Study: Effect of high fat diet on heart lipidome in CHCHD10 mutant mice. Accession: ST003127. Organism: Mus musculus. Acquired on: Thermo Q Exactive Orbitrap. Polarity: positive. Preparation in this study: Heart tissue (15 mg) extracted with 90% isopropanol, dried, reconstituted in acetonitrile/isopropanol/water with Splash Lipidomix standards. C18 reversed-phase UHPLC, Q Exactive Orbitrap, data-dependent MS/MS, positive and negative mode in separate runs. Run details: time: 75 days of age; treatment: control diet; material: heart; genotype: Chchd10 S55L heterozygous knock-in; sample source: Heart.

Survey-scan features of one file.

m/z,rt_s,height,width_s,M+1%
874.6268,1315,2.5e5,6,75
714.6031,1315,2.3e5,7,-
655.5662,1316,2.7e6,8,46
672.5923,1316,2.4e6,10,38
640.6231,1316,1.0e6,13,49
832.6754,1316,6.7e5,10,48
693.5197,1316,3.8e5,8,52
637.5557,1316,3.6e5,11,-
709.7168,1316,3.4e5,8,58
756.6707,1316,2.7e5,11,65
909.7128,1316,2.4e5,33,-
652.6325,1316,2.2e5,6,-
653.5478,1317,1.5e6,11,36
648.5920,1317,1.4e6,10,45
662.6046,1317,3.7e5,11,51
648.5630,1317,3.7e5,8,-
782.6864,1317,3.1e5,13,-
797.4543,1317,3.0e5,8,47
665.5902,1318,4.8e6,10,-
818.7179,1318,2.5e6,10,29
858.6930,1318,1.6e6,10,55
678.6505,1318,7.6e5,8,51
721.7173,1318,6.9e5,8,56
598.5910,1318,2.9e5,8,-
902.7426,1318,2.7e5,16,75
794.6857,1320,3.0e6,8,54
850.6542,1320,1.1e6,8,51
735.7329,1320,9.8e5,8,-
673.5697,1320,7.3e5,19,35
632.6333,1320,4.9e5,10,-
628.5523,1320,4.1e5,24,-
650.6444,1320,3.8e5,7,-
692.6652,1320,2.7e5,6,-
919.6535,1320,2.5e5,6,-
851.6967,1321,1.2e6,8,54
652.6730,1321,9.9e5,8,50
651.6498,1321,7.3e5,9,-
637.6335,1321,5.4e5,6,-
856.7135,1321,5.1e5,11,57
638.6578,1321,3.5e5,10,62
1186.1894,1321,3.2e5,5,100
361.2732,1321,2.4e5,12,-
928.7596,1321,2.2e5,12,54
666.6859,1322,1.9e6,9,40
1054.8041,1322,1.2e6,14,70
1059.7590,1322,6.3e5,13,65
654.5674,1322,3.5e5,8,-
310.3103,1322,3.2e5,9,-
936.6754,1322,2.6e5,13,-
1081.7431,1322,2.3e5,7,-
832.7047,1323,2.4e5,13,-
732.6491,1323,2.3e5,13,-
1028.7885,1324,1.7e6,11,66
680.5838,1324,1.1e6,11,51
1033.7437,1324,9.8e5,8,61
601.5183,1324,5.9e5,12,56
575.5032,1324,4.7e5,12,36
1142.8203,1324,4.5e5,8,77
884.7084,1324,3.6e5,11,84
1055.7260,1324,2.4e5,6,-
696.6104,1324,2.3e5,5,-
804.6830,1326,2.1e6,11,54
687.5324,1326,1.0e6,8,43
706.5978,1326,6.9e5,8,49
758.3824,1326,6.0e5,7,-
1168.8372,1326,2.8e5,9,83
1147.7751,1326,2.7e5,8,77
933.2694,1326,2.4e5,7,84
774.3558,1327,1.0e6,8,39
756.5356,1327,2.4e5,6,-
619.5271,1328,3.9e6,8,42
631.5659,1328,3.3e6,9,48
367.3203,1328,1.7e6,8,28
649.5746,1328,6.0e5,12,50
730.5188,1328,5.7e5,8,45
704.5057,1328,3.0e5,7,-
838.6223,1328,2.3e5,14,63
313.2733,1329,4.7e6,8,20
579.5345,1329,4.1e6,8,41
661.5162,1329,2.7e6,9,47
623.5610,1329,1.8e6,8,44
753.4275,1329,1.8e6,9,29
657.5791,1329,1.0e6,7,52
674.6058,1329,7.0e5,20,50
635.5007,1329,6.2e5,9,47
911.7299,1329,5.3e5,12,55
679.5616,1329,4.5e5,20,-
703.5007,1329,2.5e5,7,-
597.5441,1329,2.5e5,8,51
607.5659,1330,4.4e6,8,41
537.5226,1330,2.1e6,7,40
577.5177,1330,1.9e6,12,-
629.5482,1330,1.5e6,13,37
598.5766,1330,1.4e6,13,38
706.6808,1330,1.1e6,11,48
555.5345,1330,1.1e6,8,37
994.8211,1330,7.7e5,8,80
907.7782,1330,6.4e5,26,-
619.5062,1330,3.6e5,7,38
682.6344,1330,3.2e5,12,67
638.6079,1330,2.6e5,7,-
937.7438,1330,2.6e5,19,86
558.5087,1330,2.3e5,23,-
749.7484,1331,2.6e6,14,55
589.5551,1331,2.6e6,8,45
686.5840,1331,2.2e6,13,53
651.6375,1331,1.4e6,12,11
692.6656,1331,1.3e6,15,52
624.5925,1331,9.5e5,13,39
721.7174,1331,6.4e5,14,-
610.6121,1331,4.7e5,8,-
817.6533,1331,3.7e5,9,-
846.6936,1333,3.7e6,9,57
693.6221,1333,8.0e5,9,28
612.6073,1333,6.9e5,14,45
786.6377,1333,6.2e5,20,49
697.5736,1333,4.4e5,8,-
755.5886,1333,3.6e5,12,-
684.6499,1333,3.6e5,14,41
922.7242,1333,3.4e5,18,65
735.7327,1334,1.8e6,15,51
654.6382,1334,8.1e5,11,47
754.6540,1334,6.9e5,12,45
894.6920,1334,4.7e5,12,61
264.2680,1334,3.7e5,9,-
674.6442,1334,2.7e5,8,56
868.6744,1334,2.2e5,7,-
709.7170,1335,1.6e6,8,46
660.5684,1335,1.5e6,8,51
666.6492,1335,9.4e5,9,46
780.6699,1335,7.1e5,13,55
586.5914,1335,6.8e5,9,48
680.6649,1335,5.8e5,8,36
826.7104,1335,4.6e5,14,65
760.6199,1335,3.5e5,8,56
880.6773,1335,2.5e5,9,-
696.6300,1335,2.3e5,7,-
723.7325,1336,2.2e6,8,51
580.6020,1336,5.7e5,9,55
695.6993,1336,4.2e5,7,52
843.7306,1337,3.3e6,13,57
865.7122,1337,4.0e5,8,53
606.6906,1337,3.0e5,11,55
788.6502,1337,2.3e5,8,-
809.6999,1337,2.3e5,19,-
824.6542,1339,3.5e6,9,60
846.6361,1339,3.6e5,7,51
594.5804,1339,2.4e5,22,37
749.5477,1341,1.6e6,6,-
750.5550,1341,1.4e6,8,-
773.6262,1341,3.7e5,7,-
881.7605,1341,2.4e5,8,-
694.5976,1341,2.2e5,7,-
980.2773,1342,2.9e6,7,90
906.7742,1342,1.1e6,28,-
771.6030,1342,6.1e5,8,-
898.7239,1342,5.1e5,20,60
765.5224,1342,4.2e5,7,59
768.6705,1343,1.8e6,10,52
1035.7593,1343,6.1e5,9,103
982.7832,1343,3.9e5,8,71
820.7012,1343,3.2e5,12,78
852.6440,1343,2.8e5,5,-
571.4730,1343,2.7e5,7,-
310.3101,1343,2.5e5,13,-
1080.8182,1343,2.2e5,8,76
794.6865,1344,2.1e6,11,54
692.6186,1344,1.6e6,8,-
812.6963,1344,1.5e6,11,-
904.7583,1344,1.1e6,12,70
657.5840,1344,1.1e6,17,30
626.5900,1344,9.6e5,8,44
932.7903,1344,9.4e5,25,58
680.6179,1344,8.6e5,7,39
718.6340,1344,7.3e5,12,55
1014.7855,1344,7.2e5,8,48
1061.7738,1344,5.8e5,11,80
793.5561,1344,5.5e5,9,-
1008.7978,1344,4.3e5,7,34
1040.8005,1344,3.5e5,11,-
879.7442,1344,3.5e5,20,-
878.7439,1344,3.4e5,13,-
854.7388,1344,2.7e5,5,-
1013.7768,1344,2.4e5,9,-
764.5216,1344,2.3e5,7,-
830.6616,1346,2.9e6,8,54
1030.8046,1346,2.6e6,11,77
577.5186,1346,1.8e6,11,50
532.4108,1346,1.1e6,126,-
654.6029,1346,9.1e5,8,54
930.7749,1346,6.9e5,12,71
677.6621,1346,3.6e5,11,-
735.0620,1346,3.4e5,32,-
838.6688,1346,3.3e5,5,68
880.7557,1346,3.3e5,32,-
1039.7925,1346,2.9e5,12,-
385.2731,1346,2.5e5,7,-
619.5667,1346,2.2e5,12,-
785.6666,1346,2.2e5,7,-
645.4885,1346,2.2e5,13,-
